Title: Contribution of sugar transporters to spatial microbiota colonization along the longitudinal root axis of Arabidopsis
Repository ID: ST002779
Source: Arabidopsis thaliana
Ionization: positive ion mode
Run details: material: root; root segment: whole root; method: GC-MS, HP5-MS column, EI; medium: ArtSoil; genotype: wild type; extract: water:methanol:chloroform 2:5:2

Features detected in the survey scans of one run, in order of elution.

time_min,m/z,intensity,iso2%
19.84,167.058,1.6e4,-
19.84,99.027,1.6e4,-
19.84,239.063,1.5e4,-
19.84,359.152,1.5e4,-
19.84,277.147,1.5e4,-
19.84,433.205,1.5e4,-
19.84,375.177,1.4e4,-
19.84,83.047,1.3e4,-
19.84,77.025,1.3e4,-
19.84,467.218,1.3e4,32
19.84,83.015,1.3e4,-
19.84,481.233,1.3e4,25
19.84,161.080,1.3e4,-
19.84,154.078,1.2e4,-
19.84,335.156,1.2e4,-
19.84,102.048,1.2e4,-
19.84,61.012,1.2e4,-
19.84,234.105,1.2e4,-
19.84,187.077,1.2e4,-
19.84,85.042,1.2e4,-
19.84,379.166,1.1e4,-
19.84,263.108,1.0e4,-
19.84,381.177,1.0e4,-
19.84,125.043,1.0e4,-
19.84,343.154,1.0e4,-
19.84,97.032,9.8e3,-
19.84,182.074,9.7e3,-
19.84,270.112,9.2e3,-
19.84,261.116,9.1e3,-
19.84,367.541,8.8e3,-
19.84,67.054,8.7e3,-
19.84,393.180,8.7e3,-
19.84,449.205,8.4e3,-
19.84,114.047,8.3e3,-
19.84,235.102,8.2e3,-
19.84,87.026,8.0e3,-
19.84,376.174,7.8e3,-
19.84,372.125,7.5e3,-
19.84,310.130,7.4e3,-
19.84,287.116,7.3e3,-
